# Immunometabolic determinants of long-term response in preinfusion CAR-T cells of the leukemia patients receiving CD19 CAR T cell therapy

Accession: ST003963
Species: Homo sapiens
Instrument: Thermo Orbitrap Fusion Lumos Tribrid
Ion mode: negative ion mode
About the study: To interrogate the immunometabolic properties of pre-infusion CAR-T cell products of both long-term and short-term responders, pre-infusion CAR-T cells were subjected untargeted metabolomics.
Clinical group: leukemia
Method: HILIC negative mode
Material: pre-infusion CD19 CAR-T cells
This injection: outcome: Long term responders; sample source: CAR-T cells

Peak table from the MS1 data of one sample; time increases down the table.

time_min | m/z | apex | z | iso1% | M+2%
7.02 | 154.9474 | 1.3e5 | - | - | -
7.03 | 385.0109 | 2.8e5 | - | - | -
7.03 | 403.0210 | 2.2e5 | - | - | -
7.03 | 321.0183 | 1.3e5 | - | - | -
7.03 | 567.0286 | 1.1e5 | - | - | -
7.03 | 528.9848 | 8.8e4 | - | - | -
7.05 | 292.0111 | 5.2e4 | - | - | -
7.05 | 473.3308 | 3.0e4 | - | - | -
7.06 | 201.6815 | 8.1e4 | - | - | -
7.07 | 178.2944 | 2.3e5 | - | - | -
7.07 | 232.9247 | 2.2e5 | - | - | -
7.07 | 89.8136 | 1.9e5 | - | - | -
7.07 | 202.1392 | 1.2e5 | - | - | -
7.07 | 233.1546 | 1.2e5 | - | - | -
7.07 | 142.0245 | 8.7e4 | - | - | -
7.07 | 125.1252 | 7.4e4 | - | - | -
7.07 | 113.0608 | 5.6e4 | - | - | -
7.07 | 157.0506 | 5.0e4 | - | - | -
7.07 | 508.0131 | 4.4e4 | - | - | -
7.08 | 141.0321 | 8.7e4 | - | - | -
7.08 | 83.0502 | 3.4e4 | - | - | -
7.10 | 722.9844 | 2.5e4 | - | - | -
7.11 | 215.0171 | 9.8e4 | - | - | -
7.11 | 99.0063 | 7.8e4 | - | - | -
7.11 | 276.9915 | 4.8e4 | - | - | -
7.11 | 252.0103 | 4.4e4 | - | - | -
7.11 | 206.9880 | 4.0e4 | - | - | -
7.11 | 140.0353 | 2.8e4 | - | - | -
7.12 | 199.0229 | 2.8e5 | - | - | -
7.12 | 94.9806 | 1.4e5 | - | - | -
7.12 | 100.0040 | 1.4e5 | - | - | -
7.12 | 210.0382 | 1.2e5 | - | - | -
7.12 | 341.1088 | 8.4e4 | - | - | -
7.12 | 172.0229 | 7.6e4 | - | - | -
7.12 | 239.0149 | 6.9e4 | - | - | -
7.12 | 344.0077 | 6.3e4 | - | - | -
7.12 | 141.9883 | 5.5e4 | - | - | -
7.12 | 140.0095 | 5.3e4 | - | - | -
7.12 | 262.0049 | 5.2e4 | - | - | -
7.12 | 426.0116 | 5.1e4 | - | - | -
7.12 | 401.0053 | 4.3e4 | - | - | -
7.12 | 390.0008 | 4.2e4 | - | - | -
7.12 | 222.0078 | 3.9e4 | - | - | -
7.12 | 202.1262 | 3.4e4 | - | - | -
7.12 | 334.0129 | 3.3e4 | - | - | -
7.12 | 225.9949 | 3.1e4 | - | - | -
7.12 | 180.0013 | 3.1e4 | - | - | -
7.12 | 554.0073 | 2.9e4 | - | - | -
7.12 | 382.9948 | 2.8e4 | - | - | -
7.12 | 386.0140 | 2.5e4 | - | - | -
7.13 | 88.0040 | 2.4e5 | - | - | -
7.13 | 358.9953 | 3.3e4 | - | - | -
7.13 | 303.0698 | 3.8e4 | - | - | -
7.13 | 472.0041 | 2.6e4 | - | - | -
7.14 | 194.9889 | 2.4e5 | - | - | -
7.14 | 72.9931 | 1.0e5 | - | - | -
7.14 | 222.0299 | 7.1e4 | - | - | -
7.14 | 323.0443 | 6.6e4 | - | - | -
7.14 | 280.9972 | 5.7e4 | - | - | -
7.14 | 303.0338 | 5.5e4 | - | - | -
7.14 | 201.0208 | 5.0e4 | - | - | -
7.14 | 137.0276 | 3.3e4 | - | - | -
7.15 | 307.0320 | 2.1e5 | - | - | -
7.15 | 300.9918 | 1.4e5 | - | - | -
7.15 | 201.6828 | 1.1e5 | - | - | -
7.15 | 236.9993 | 1.1e5 | - | - | -
7.15 | 143.0361 | 9.8e4 | - | - | -
7.15 | 203.0470 | 8.6e4 | - | - | -
7.15 | 202.0380 | 7.5e4 | - | - | -
7.15 | 173.0065 | 7.4e4 | - | - | -
7.15 | 77.0546 | 6.8e4 | - | - | -
7.15 | 120.0383 | 5.4e4 | - | - | -
7.15 | 154.9961 | 5.1e4 | - | - | -
7.15 | 79.9567 | 4.6e4 | - | - | -
7.15 | 260.9967 | 4.4e4 | - | - | -
7.15 | 120.0166 | 4.4e4 | - | - | -
7.15 | 197.0934 | 3.3e4 | - | - | -
7.15 | 213.0379 | 3.2e4 | - | - | -
7.15 | 227.1649 | 2.9e4 | - | - | -
7.15 | 126.9050 | 2.6e4 | - | - | -
7.15 | 140.0351 | 2.5e4 | - | - | -
7.16 | 98.0247 | 1.5e5 | - | - | -
7.16 | 239.0706 | 5.8e4 | - | - | -
7.16 | 111.0452 | 2.7e4 | - | - | -
7.18 | 112.9993 | 2.8e5 | - | - | -
7.18 | 729.1113 | 6.8e4 | - | - | -
7.18 | 305.0787 | 3.2e4 | - | - | -
7.19 | 565.1040 | 2.5e5 | - | - | -
7.19 | 88.0040 | 2.4e5 | - | - | -
7.19 | 647.1078 | 1.4e5 | 1 | 20 | -
7.19 | 119.0251 | 4.9e4 | - | - | -
7.19 | 123.0088 | 2.7e4 | - | - | -
7.20 | 82.0298 | 3.8e4 | - | - | -
7.22 | 501.0656 | 2.6e4 | - | - | -
7.23 | 255.0557 | 1.9e5 | - | - | -
7.23 | 72.9931 | 1.5e5 | - | - | -
7.23 | 337.0589 | 1.1e5 | - | - | -
7.23 | 106.0776 | 5.7e4 | - | - | -
7.23 | 419.0622 | 4.4e4 | - | - | -
7.23 | 88.0670 | 4.2e4 | - | - | -
7.23 | 433.1335 | 4.1e4 | - | - | -
7.23 | 373.0662 | 3.9e4 | - | - | -
7.23 | 146.0248 | 3.5e4 | - | - | -
7.24 | 100.0040 | 1.4e5 | - | - | -
7.24 | 237.0730 | 4.3e4 | - | - | -
7.24 | 150.0674 | 4.0e4 | - | - | -
7.25 | 129.0557 | 1.7e5 | - | - | -
7.25 | 202.0479 | 1.5e5 | - | - | -
7.25 | 91.0302 | 1.4e5 | - | - | -
7.25 | 202.0994 | 1.2e5 | - | - | -
7.25 | 145.0506 | 9.0e4 | - | - | -
7.25 | 579.1753 | 5.2e4 | - | - | -
7.25 | 566.1069 | 5.2e4 | - | - | -
7.25 | 321.0996 | 4.1e4 | - | - | -
7.25 | 481.0856 | 3.4e4 | - | - | -
7.25 | 317.0788 | 3.4e4 | - | - | -
7.26 | 202.0962 | 2.5e5 | - | - | -
7.26 | 115.0401 | 2.2e5 | - | - | -
7.26 | 201.6856 | 2.1e5 | - | - | -
7.26 | 114.0197 | 1.2e5 | - | - | -
7.26 | 202.1025 | 1.2e5 | - | - | -
7.26 | 89.8136 | 6.3e4 | - | - | -
7.26 | 266.0815 | 6.1e4 | - | - | -
7.26 | 522.9523 | 3.8e4 | - | - | -
7.26 | 99.0451 | 3.3e4 | - | - | -
7.26 | 183.0414 | 2.9e4 | - | - | -
7.26 | 282.9576 | 2.9e4 | - | - | -
7.26 | 403.0933 | 2.7e4 | - | - | -
7.26 | 162.0421 | 2.6e4 | - | - | -
7.27 | 157.0870 | 9.3e4 | - | - | -
7.27 | 323.0724 | 4.5e4 | - | - | -
7.27 | 155.0714 | 3.4e4 | - | - | -
7.27 | 307.0276 | 3.2e4 | - | - | -
7.27 | 178.9939 | 3.1e4 | - | - | -
7.27 | 115.0035 | 2.8e4 | - | - | -
7.28 | 257.0278 | 1.8e5 | - | - | -
7.28 | 139.0013 | 1.5e5 | - | - | -
7.28 | 133.0142 | 1.3e5 | - | - | -
7.28 | 279.0096 | 9.8e4 | - | - | -
7.28 | 300.9917 | 9.3e4 | - | - | -
7.28 | 399.0818 | 5.8e4 | - | - | -
7.28 | 197.9636 | 5.2e4 | - | - | -
7.28 | 331.0646 | 3.9e4 | - | - | -
7.28 | 171.0201 | 3.7e4 | - | - | -
7.29 | 248.9732 | 2.3e5 | - | - | -
7.29 | 95.0251 | 1.3e5 | - | - | -
7.29 | 249.0613 | 6.0e4 | - | - | -
7.29 | 158.9391 | 4.4e4 | - | - | -
7.29 | 157.9706 | 4.2e4 | - | - | -
7.29 | 106.0411 | 4.0e4 | - | - | -
7.30 | 101.0244 | 1.3e5 | - | - | -
7.30 | 103.0037 | 1.0e5 | - | - | -
7.30 | 178.2933 | 4.5e4 | - | - | -
7.31 | 115.0400 | 1.9e5 | - | - | -
7.31 | 91.0301 | 1.3e5 | - | - | -
7.31 | 312.8229 | 3.5e4 | - | - | -
7.31 | 154.0147 | 2.5e4 | - | - | -
7.32 | 141.0105 | 6.8e4 | - | - | -
7.33 | 202.1192 | 3.5e4 | - | - | -
7.33 | 191.1077 | 2.8e4 | - | - | -
7.34 | 128.0354 | 2.0e5 | - | - | -
7.34 | 115.0513 | 6.8e4 | - | - | -
7.35 | 98.0247 | 1.5e5 | - | - | -
7.36 | 377.0998 | 1.3e5 | - | - | -
7.36 | 99.0088 | 1.2e5 | - | - | -
7.36 | 175.0248 | 1.1e5 | - | - | -
7.36 | 333.0738 | 7.6e4 | - | - | -
7.36 | 115.0035 | 4.8e4 | - | - | -
7.36 | 97.0407 | 3.9e4 | - | - | -
7.36 | 132.0302 | 3.5e4 | - | - | -
7.36 | 230.0284 | 3.5e4 | - | - | -
7.36 | 202.1153 | 3.4e4 | - | - | -
7.36 | 317.0788 | 3.4e4 | - | - | -
7.36 | 285.9997 | 3.0e4 | - | - | -
7.36 | 199.1710 | 2.7e4 | - | - | -
7.36 | 357.0501 | 2.6e4 | - | - | -
7.37 | 295.0499 | 1.9e5 | 1 | 11 | 39
7.37 | 579.1752 | 8.9e4 | 1 | 24 | -
7.37 | 475.1900 | 6.7e4 | - | - | -
7.37 | 661.1791 | 6.5e4 | - | - | -
7.37 | 135.0299 | 5.2e4 | - | - | -
7.37 | 453.1036 | 5.1e4 | - | - | -
7.37 | 489.0339 | 4.4e4 | - | - | -
7.37 | 93.9728 | 3.8e4 | - | - | -
7.37 | 236.5897 | 3.3e4 | - | - | -
7.37 | 123.0199 | 3.1e4 | - | - | -
7.38 | 411.0567 | 1.6e5 | 1 | 19 | 17
7.38 | 79.9572 | 1.3e5 | - | - | -
7.38 | 335.0894 | 1.2e5 | - | - | -
7.38 | 259.0731 | 8.0e4 | - | - | -
7.38 | 295.0966 | 5.5e4 | - | - | -
7.38 | 199.0362 | 3.1e4 | - | - | -
7.38 | 76.0121 | 2.7e4 | - | - | -
7.38 | 251.0702 | 2.5e4 | - | - | -
7.38 | 88.0040 | 2.6e5 | - | - | -
7.38 | 115.0401 | 2.2e5 | - | - | -
7.38 | 235.0759 | 1.9e5 | - | - | -
7.38 | 129.0557 | 1.8e5 | - | - | -
7.38 | 202.0581 | 1.4e5 | - | - | -
7.38 | 201.6835 | 1.1e5 | - | - | -
